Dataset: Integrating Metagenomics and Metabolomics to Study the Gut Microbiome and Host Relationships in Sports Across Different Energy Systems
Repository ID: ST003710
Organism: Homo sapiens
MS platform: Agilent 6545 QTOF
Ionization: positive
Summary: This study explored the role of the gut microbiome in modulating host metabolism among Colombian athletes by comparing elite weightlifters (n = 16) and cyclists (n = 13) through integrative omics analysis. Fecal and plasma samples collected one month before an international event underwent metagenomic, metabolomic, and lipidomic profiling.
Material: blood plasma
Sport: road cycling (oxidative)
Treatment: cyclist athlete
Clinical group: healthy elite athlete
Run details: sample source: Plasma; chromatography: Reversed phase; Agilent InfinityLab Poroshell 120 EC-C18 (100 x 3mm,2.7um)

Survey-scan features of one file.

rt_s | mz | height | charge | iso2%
912 | 171.138 | 2.7e3 | - | -
912 | 541.450 | 1.5e3 | - | -
912 | 898.464 | 1.4e3 | - | -
912 | 393.321 | 1.3e3 | - | -
913 | 928.479 | 4.7e3 | - | -
913 | 122.054 | 1.8e3 | - | -
913 | 615.458 | 1.6e3 | - | -
913 | 102.092 | 1.4e3 | - | -
913 | 503.378 | 1.4e3 | - | -
913 | 616.465 | 1.2e3 | - | -
913 | 795.472 | 1.2e3 | - | -
914 | 716.558 | 4.6e3 | - | -
914 | 827.487 | 2.8e3 | - | -
914 | 757.676 | 2.3e3 | - | -
914 | 797.675 | 1.9e3 | - | -
914 | 777.557 | 1.4e3 | - | -
914 | 541.398 | 1.2e3 | - | -
915 | 508.458 | 4.4e3 | - | -
915 | 628.375 | 1.8e3 | - | -
915 | 866.501 | 1.5e3 | - | -
915 | 862.516 | 1.5e3 | - | -
915 | 312.363 | 1.2e3 | - | -
916 | 728.562 | 2.4e3 | - | -
916 | 800.614 | 2.4e3 | - | -
916 | 447.405 | 2.1e3 | - | -
916 | 298.365 | 1.9e3 | - | -
916 | 177.112 | 1.8e3 | - | -
916 | 822.491 | 1.8e3 | - | -
916 | 905.426 | 1.3e3 | - | -
916 | 468.386 | 1.2e3 | - | -
917 | 264.269 | 6.3e3 | - | -
917 | 733.611 | 5.3e3 | - | -
917 | 672.527 | 3.9e3 | - | -
917 | 944.455 | 1.9e3 | - | -
917 | 748.605 | 1.8e3 | - | -
917 | 844.576 | 1.8e3 | - | -
917 | 230.248 | 1.5e3 | - | -
917 | 479.333 | 1.5e3 | - | -
917 | 948.481 | 1.5e3 | - | -
917 | 748.531 | 1.3e3 | - | -
